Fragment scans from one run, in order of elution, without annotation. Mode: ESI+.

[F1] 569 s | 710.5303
mz,intensity
365.1344,105
366.1382,93
699.5255,81
706.4709,70
706.9772,86
707.4745,145
707.5469,999
708.0493,979
708.5492,505
710.5269,374

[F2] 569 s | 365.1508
mz,intensity
107.9656,874
151.0843,874
158.9579,874
184.8882,666
249.9118,874
281.2021,999

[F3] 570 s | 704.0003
mz,intensity
115.1105,94
173.1523,105
365.1369,237
699.0262,74
699.4996,74
699.9913,396
700.4981,93
701.5005,87
701.5453,91
703.9968,999

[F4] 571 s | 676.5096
mz,intensity
115.1096,429
117.0940,339
173.1522,999
174.1580,363
175.1316,776
231.1944,520
283.2681,586
291.2158,363
337.1052,330
365.1334,545

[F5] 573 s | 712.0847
mz,intensity
173.1547,159
495.2599,264
552.3241,174
607.3934,171
708.0494,324
708.5490,525
709.0505,288
709.5483,471
710.0234,999
710.5260,711

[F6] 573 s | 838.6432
mz,intensity
117.0903,92
173.1525,78
175.1300,76
181.1469,58
217.1989,55
231.1937,154
587.4529,68
698.4832,80
836.5621,58
838.6329,999

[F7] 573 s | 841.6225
mz,intensity
115.1115,134
117.0909,217
173.1510,412
175.1324,140
231.1898,162
698.4902,110
838.6376,999
839.1371,828
839.6375,504
841.6146,859

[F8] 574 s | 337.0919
mz,intensity
104.9441,799
149.0214,799
241.0529,879
299.1634,839
335.1870,999

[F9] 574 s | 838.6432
mz,intensity
115.1116,105
117.0897,119
173.1516,285
227.2028,63
231.1931,103
233.1733,105
291.2120,57
366.2775,59
371.2383,71
838.6382,999

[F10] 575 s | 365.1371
mz,intensity
128.9927,26
141.1151,25
149.0215,29
170.9679,29
195.1454,39
231.1978,29
243.1016,34
348.2968,25
365.1350,999

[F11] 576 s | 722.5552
mz,intensity
117.0918,218
173.1510,159
233.1719,213
298.7476,85
685.4322,149
714.5387,101
716.5199,85
719.5286,85
720.5267,85
722.5491,999

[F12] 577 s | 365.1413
mz,intensity
105.9976,856
145.1203,677
151.0976,785
158.9636,999
184.8908,677
243.0971,713
244.1060,677
294.9315,749
322.3006,749

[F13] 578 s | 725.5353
mz,intensity
115.1102,52
117.0910,60
173.1518,90
714.0335,57
714.5374,52
722.5512,999
723.0530,941
723.5540,488
725.5309,568

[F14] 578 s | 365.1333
mz,intensity
93.0143,30
123.0760,33
142.1349,28
158.9642,25
183.1083,31
195.1232,28
207.0218,28
228.1816,28
233.1882,34
365.1345,999

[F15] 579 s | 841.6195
mz,intensity
115.1117,106
117.0909,111
173.1533,232
231.1940,79
233.1741,56
838.6353,926
839.1394,999
839.6354,863
841.6140,573

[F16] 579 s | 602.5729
mz,intensity
117.0905,173
173.1505,143
238.2368,114
253.2102,173
255.2308,999
256.2331,177
281.2469,274
283.2615,245
289.2335,185
585.5437,228

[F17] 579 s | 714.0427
mz,intensity
115.1108,186
117.0880,248
173.1519,565
231.1926,347
233.1717,149
241.1979,133
289.2405,192
298.7389,214
710.4916,143
714.0403,999

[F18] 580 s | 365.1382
mz,intensity
123.9421,25
138.0638,28
151.0964,28
158.9628,31
243.0968,23
247.0628,25
348.3263,29
349.2397,25
363.2169,29
365.1346,999

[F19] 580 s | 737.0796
mz,intensity
103.0645,272
115.1121,477
173.1514,454
370.8002,284
732.9998,545
733.5179,908
734.0244,726
734.5344,329
735.0073,307
735.4969,999

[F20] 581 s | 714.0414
mz,intensity
115.1110,151
117.0901,68
173.1522,311
175.1355,90
231.1959,118
233.1752,122
269.7143,121
298.7380,107
327.7608,62
714.0359,999

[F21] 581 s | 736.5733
mz,intensity
115.1124,96
117.0923,135
171.1350,132
173.1497,188
330.1863,89
733.0132,204
733.5148,465
734.0210,178
735.0103,119
736.5629,999

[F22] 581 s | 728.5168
mz,intensity
173.1531,46
725.0295,661
725.5304,999
726.0320,604
726.5319,162
728.5109,202

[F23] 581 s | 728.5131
mz,intensity
173.1520,46
725.0297,631
725.5309,999
726.0309,603
726.5331,165
728.5076,235

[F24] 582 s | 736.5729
mz,intensity
117.0904,121
173.1525,128
233.1750,86
255.2280,86
269.2464,107
733.0175,256
733.5128,397
734.0258,376
734.5190,128
736.5687,999

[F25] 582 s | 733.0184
mz,intensity
173.1542,308
233.1729,94
269.2448,210
309.2767,105
729.0145,175
729.5090,356
730.0213,143
730.5386,178
731.4928,101
733.0165,999

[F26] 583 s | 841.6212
mz,intensity
115.1111,142
117.0907,79
173.1534,136
231.1942,61
233.1740,55
838.6356,927
839.1381,999
839.6381,604
841.6153,621

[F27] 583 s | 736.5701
mz,intensity
115.1113,77
117.0915,113
173.1507,96
231.1904,50
728.0550,56
733.0155,135
733.5165,138
734.0131,133
734.5165,153
736.5659,999

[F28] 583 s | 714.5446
mz,intensity
115.1105,215
117.0888,147
173.1524,546
174.1539,162
231.1950,296
233.1732,183
270.2213,136
289.2350,131
298.7395,209
714.5398,999

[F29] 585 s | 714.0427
mz,intensity
115.1107,204
173.1524,518
231.1945,315
233.1716,121
269.7166,116
289.2347,122
298.7386,145
327.7606,116
356.7843,79
714.0362,999

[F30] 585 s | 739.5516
mz,intensity
115.1105,103
117.0894,89
173.1529,86
575.4583,84
735.4919,112
736.4998,143
736.5646,999
737.0701,821
737.5701,603
739.5423,480

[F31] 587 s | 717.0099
mz,intensity
115.1104,389
117.0889,287
173.1535,798
231.1938,309
269.7182,233
289.2328,349
356.7751,244
714.0351,999
714.5427,698
715.0466,556

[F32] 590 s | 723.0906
mz,intensity
115.1111,375
117.0904,260
173.1527,999
214.1547,310
231.1935,466
233.1729,339
243.1756,235
269.7169,514
298.7402,290
327.7604,216

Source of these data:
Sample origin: Homo sapiens
MS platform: maXis
Material: skin swab
Title: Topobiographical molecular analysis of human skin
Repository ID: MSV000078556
